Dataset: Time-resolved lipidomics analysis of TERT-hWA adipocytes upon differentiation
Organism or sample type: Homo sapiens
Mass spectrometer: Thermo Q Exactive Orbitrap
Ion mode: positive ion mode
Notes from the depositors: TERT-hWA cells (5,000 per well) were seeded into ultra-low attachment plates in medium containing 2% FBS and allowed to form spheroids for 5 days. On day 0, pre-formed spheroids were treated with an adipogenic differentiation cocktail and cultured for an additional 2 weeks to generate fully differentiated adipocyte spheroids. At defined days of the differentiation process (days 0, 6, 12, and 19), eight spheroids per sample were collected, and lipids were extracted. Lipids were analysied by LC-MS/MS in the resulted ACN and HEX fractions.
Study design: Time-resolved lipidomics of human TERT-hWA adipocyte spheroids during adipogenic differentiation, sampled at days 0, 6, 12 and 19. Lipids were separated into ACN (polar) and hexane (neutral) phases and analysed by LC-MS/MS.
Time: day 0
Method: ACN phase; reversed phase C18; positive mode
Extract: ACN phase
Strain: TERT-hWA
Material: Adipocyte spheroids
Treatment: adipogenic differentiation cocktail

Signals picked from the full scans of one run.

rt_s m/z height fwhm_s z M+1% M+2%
11 282.2285 1.1e4 32 - - -
17 303.2319 1.2e4 32 - - -
19 708.7468 1.2e4 24 - - -
22 682.8080 1.3e4 13 - - -
25 256.0931 1.2e4 24 - - -
25 770.7877 1.1e4 19 - - -
27 514.8763 1.4e4 27 - - -
27 348.2748 1.3e4 13 - - -
27 437.3465 1.3e4 24 - - -
30 336.2022 1.4e4 21 - - -
30 298.2457 1.2e4 27 - - -
30 384.2081 1.2e4 24 - - -
30 686.8200 1.1e4 21 - - -
30 293.2106 1.1e4 19 - - -
30 306.2644 1.1e4 11 - - -
30 302.8914 1.0e4 24 - - -
33 330.1705 1.3e4 16 - - -
33 298.9004 1.2e4 21 - - -
33 632.8022 1.1e4 29 - - -
33 274.2380 1.1e4 16 - - -
49 355.2816 6.1e4 19 - - -
51 275.1262 1.2e5 16 - - -
51 386.2390 1.2e5 13 - - -
51 297.1675 1.2e5 14 - - -
51 307.1518 1.1e5 8 - - -
51 430.2652 1.0e5 13 - - -
51 263.1258 9.6e4 8 - - -
51 268.1757 9.5e4 14 - - -
51 285.1310 9.1e4 16 - - -
51 311.1468 8.7e4 19 - - -
51 311.2559 7.2e4 32 - - -
51 254.1600 6.6e4 14 - - -
51 313.2352 6.5e4 35 - - -
54 294.1549 1.1e5 11 - - -
54 296.2433 1.1e5 19 - - -
54 286.9584 9.3e4 8 - - -
54 335.1831 7.7e4 14 - - -
54 261.1461 6.6e4 16 - - -
57 370.2803 1.5e5 14 - - -
57 281.1727 1.4e5 24 - - -
57 251.1627 1.2e5 14 - - -
57 284.1858 1.0e5 16 - - -
57 263.1623 8.7e4 13 - - -
57 309.2044 8.1e4 38 - - -
57 351.2144 7.6e4 14 - - -
57 295.1887 7.6e4 22 - - -
60 275.1620 1.0e5 11 - - -
60 298.2377 8.9e4 16 - - -
60 270.2065 8.3e4 32 - - -
60 307.1882 5.6e4 11 - - -
60 321.2046 5.5e4 24 - - -
60 319.2257 5.3e4 27 - - -
60 345.2039 4.7e4 11 - - -
62 277.1420 1.2e5 16 - - -
62 258.2066 1.1e5 19 - - -
62 272.2223 9.0e4 35 - - -
62 256.1910 5.8e4 24 - - -
62 265.1794 4.9e4 33 - - -
62 289.1780 4.4e4 24 - - -
65 322.2583 1.4e5 14 - - -
65 301.1643 1.4e5 14 - - -
65 851.3979 1.3e5 8 - - -
65 255.1956 1.2e5 16 - - -
65 316.2484 7.8e4 27 - - -
65 281.2109 7.2e4 22 - - -
65 302.2328 7.0e4 27 - - -
65 544.3644 6.3e4 11 - - -
65 284.2221 6.1e4 19 - - -
65 276.1194 5.9e4 751 - - -
65 335.2207 5.7e4 27 - - -
65 326.2326 5.7e4 19 - - -
65 404.8203 4.2e4 220 - - -
68 473.2647 1.5e5 11 - - -
68 294.2640 1.4e5 8 - - -
68 311.2210 7.7e4 30 - - -
68 330.2276 7.4e4 24 - - -
68 283.1903 6.4e4 32 - - -
68 344.2430 4.1e4 30 - - -
70 338.7965 1.1e5 30 - - -
70 456.7117 9.7e4 14 - - -
70 286.2015 7.8e4 30 - - -
70 354.2638 5.3e4 27 - - -
70 382.2956 4.9e4 19 - - -
70 271.1694 4.6e4 19 - - -
70 454.7142 4.6e4 16 - - -
70 303.1944 4.5e4 24 - - -
73 329.2089 1.5e5 16 - - -
73 303.2320 1.4e5 16 - - -
73 356.2797 1.3e5 16 - - -
73 340.7935 1.1e5 24 - - -
73 334.2955 1.0e5 16 - - -
73 314.2326 1.0e5 19 - - -
73 342.2638 8.6e4 19 - - -
73 269.1746 6.0e4 32 - - -
73 342.2276 5.5e4 14 - - -
73 340.2485 5.2e4 35 - - -
73 292.2265 4.9e4 35 - - -
73 366.3010 3.5e4 41 - - -
76 352.2850 1.4e5 16 - - -
76 280.8380 1.3e5 54 - - -
